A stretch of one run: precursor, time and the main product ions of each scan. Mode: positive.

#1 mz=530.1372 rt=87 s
| m/z | rel. int. |
|---|---|
| 109.0629 | 5 |
| 138.0528 | 11 |
| 175.0363 | 4 |
| 187.1050 | 5 |
| 204.1228 | 5 |
| 372.1870 | 4 |
| 403.1234 | 6 |
| 496.2022 | 4 |
| 514.2443 | 4 |
| 530.1364 | 100 |

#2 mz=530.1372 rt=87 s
| m/z | rel. int. |
|---|---|
| 138.0523 | 10 |
| 139.0859 | 7 |
| 172.0610 | 4 |
| 211.1003 | 6 |
| 342.1861 | 6 |
| 439.1419 | 5 |
| 472.2307 | 5 |
| 474.1889 | 5 |
| 500.1211 | 8 |
| 530.1401 | 100 |

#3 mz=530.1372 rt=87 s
| m/z | rel. int. |
|---|---|
| 96.0550 | 35 |
| 129.0639 | 33 |
| 136.0612 | 39 |
| 137.0437 | 38 |
| 138.0527 | 72 |
| 139.0836 | 100 |
| 196.0893 | 47 |
| 197.0992 | 35 |
| 411.2471 | 35 |
| 500.1225 | 41 |

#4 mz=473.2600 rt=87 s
| m/z | rel. int. |
|---|---|
| 237.1156 | 1 |
| 381.1932 | 1 |
| 411.1684 | 1 |
| 412.2351 | 1 |
| 414.2222 | 1 |
| 440.2217 | 1 |
| 456.2241 | 1 |
| 456.2471 | 1 |
| 458.1610 | 1 |
| 473.2615 | 100 |

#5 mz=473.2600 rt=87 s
| m/z | rel. int. |
|---|---|
| 154.0432 | 3 |
| 213.0889 | 2 |
| 272.1206 | 7 |
| 322.1572 | 3 |
| 381.1983 | 8 |
| 382.1999 | 3 |
| 414.2220 | 4 |
| 414.2503 | 2 |
| 456.2475 | 2 |
| 473.2604 | 100 |

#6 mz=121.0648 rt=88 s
| m/z | rel. int. |
|---|---|
| 55.0045 | 10 |
| 67.0446 | 10 |
| 77.0255 | 92 |
| 79.0405 | 26 |
| 81.0560 | 8 |
| 91.0413 | 50 |
| 93.0561 | 46 |
| 94.0594 | 17 |
| 95.0720 | 13 |
| 103.0412 | 100 |

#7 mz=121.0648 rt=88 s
| m/z | rel. int. |
|---|---|
| 65.0264 | 9 |
| 67.0410 | 7 |
| 77.0258 | 100 |
| 78.0273 | 5 |
| 81.0171 | 7 |
| 91.0406 | 17 |
| 93.0574 | 10 |
| 94.0486 | 4 |
| 103.0399 | 39 |
| 107.0527 | 4 |

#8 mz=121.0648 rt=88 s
| m/z | rel. int. |
|---|---|
| 51.0121 | 100 |
| 52.0059 | 6 |
| 53.0275 | 7 |
| 65.0261 | 17 |
| 67.0172 | 7 |
| 75.0110 | 5 |
| 77.0258 | 61 |
| 80.0354 | 10 |
| 93.0447 | 6 |
| 94.0261 | 7 |

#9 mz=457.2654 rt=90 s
| m/z | rel. int. |
|---|---|
| 81.0072 | 100 |
| 98.0491 | 58 |
| 111.0151 | 61 |
| 124.0212 | 74 |
| 139.0712 | 78 |
| 177.0726 | 76 |
| 196.0770 | 50 |
| 267.1137 | 47 |
| 368.2005 | 77 |
| 398.2111 | 58 |

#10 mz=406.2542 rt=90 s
| m/z | rel. int. |
|---|---|
| 100.0636 | 46 |
| 221.0993 | 47 |
| 247.0711 | 63 |
| 279.1732 | 67 |
| 294.2014 | 76 |
| 304.1650 | 90 |
| 304.1844 | 55 |
| 363.1848 | 52 |
| 370.1823 | 51 |
| 374.1518 | 100 |

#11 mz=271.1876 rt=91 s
| m/z | rel. int. |
|---|---|
| 57.0628 | 68 |
| 72.0365 | 100 |
| 95.0493 | 52 |
| 95.0763 | 91 |
| 143.0741 | 69 |
| 145.0560 | 84 |
| 204.0691 | 81 |
| 211.0800 | 67 |
| 245.1733 | 49 |
| 255.1096 | 59 |

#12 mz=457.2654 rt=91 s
| m/z | rel. int. |
|---|---|
| 121.0537 | 3 |
| 132.0517 | 3 |
| 135.0726 | 2 |
| 144.0922 | 3 |
| 164.0847 | 2 |
| 184.1174 | 2 |
| 328.1389 | 2 |
| 372.2366 | 3 |
| 441.1889 | 3 |
| 457.2603 | 100 |

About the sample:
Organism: Antarctic bacteria
Acquired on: Agilent QTOF
Study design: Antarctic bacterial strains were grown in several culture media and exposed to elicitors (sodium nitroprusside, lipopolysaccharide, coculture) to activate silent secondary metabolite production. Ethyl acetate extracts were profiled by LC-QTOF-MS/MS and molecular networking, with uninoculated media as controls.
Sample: medium: ISP4; treatment: sodium nitroprusside (SNP)
Dataset: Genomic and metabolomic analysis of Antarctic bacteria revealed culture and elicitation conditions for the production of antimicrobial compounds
